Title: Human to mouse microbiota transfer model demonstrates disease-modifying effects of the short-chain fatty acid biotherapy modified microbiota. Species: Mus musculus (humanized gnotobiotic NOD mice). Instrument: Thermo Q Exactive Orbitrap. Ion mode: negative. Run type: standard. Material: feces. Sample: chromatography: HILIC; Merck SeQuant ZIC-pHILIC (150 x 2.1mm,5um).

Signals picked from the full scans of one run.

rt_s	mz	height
264	140.0716	3.6e4
264	145.1233	3.6e4
265	130.0409	4.0e4
265	682.2161	3.6e4
265	759.4176	3.2e4
265	515.2849	3.1e4
266	225.0076	9.4e4
267	163.0623	1.4e5
267	145.0516	1.3e5
267	121.0519	1.2e5
267	91.0301	1.2e5
267	124.0515	9.4e4
267	150.0671	9.4e4
267	136.0516	9.1e4
267	111.0563	8.1e4
267	120.0567	8.0e4
267	92.0253	7.9e4
267	122.0361	7.6e4
267	291.1137	7.6e4
267	131.0356	6.9e4
267	133.0519	4.8e4
267	189.0778	4.7e4
267	97.0405	4.3e4
267	372.8774	3.2e4
267	201.0770	3.1e4
267	127.0513	3.0e4
267	125.0356	2.9e4
268	173.1181	1.3e5
269	305.0818	4.5e4
269	185.9632	3.8e4
271	288.8962	4.5e4
271	260.9286	3.8e4
272	165.0919	1.6e5
273	123.9886	3.0e4
274	325.1859	5.3e4
274	168.1110	3.1e4
275	313.9095	7.0e4
275	122.0325	3.2e4
276	484.8498	9.0e4
276	367.8813	4.2e4
277	85.0293	3.4e4
278	172.1059	8.7e4
278	222.0769	4.6e4
278	401.8705	4.0e4
279	189.9427	4.9e4
279	320.8961	3.9e4
280	127.0763	9.8e4
280	145.0516	7.6e4
280	546.8235	7.1e4
280	262.9073	5.4e4
280	419.8733	4.0e4
280	100.9887	4.0e4
280	355.8729	3.8e4
280	299.2587	3.4e4
280	145.9785	3.2e4
281	153.0920	1.5e5
281	135.0088	1.2e5
281	107.0362	1.1e5
281	132.0565	1.0e5
281	91.0300	7.5e4
281	120.0565	6.6e4
281	273.9168	6.5e4
281	352.8631	6.5e4
281	131.0357	5.8e4
281	417.9750	5.6e4
281	335.8996	5.1e4
281	133.0519	4.7e4
281	426.8593	4.5e4
281	182.9234	3.9e4
281	824.7215	3.8e4
281	105.0456	3.6e4
281	118.0409	3.6e4
281	133.0293	3.5e4
281	432.8152	3.4e4
281	186.0781	3.4e4
281	209.0647	3.3e4
281	140.9336	3.1e4
282	328.8786	1.1e5
282	289.0979	9.8e4
282	132.8677	7.7e4
282	500.8210	7.6e4
282	394.8519	7.2e4
282	220.9362	4.8e4
282	495.2915	4.2e4
282	125.0971	4.0e4
282	188.9307	3.8e4
282	408.8541	3.3e4
282	131.0713	3.3e4
282	272.0179	3.0e4
282	160.9694	2.9e4
283	612.7953	1.0e5
283	456.8332	9.7e4
283	628.7688	5.5e4
283	151.0880	4.2e4
283	291.8953	4.1e4
283	102.9897	3.9e4
283	161.0118	3.7e4
283	505.3275	3.7e4
283	167.0199	3.6e4
283	392.8542	3.6e4
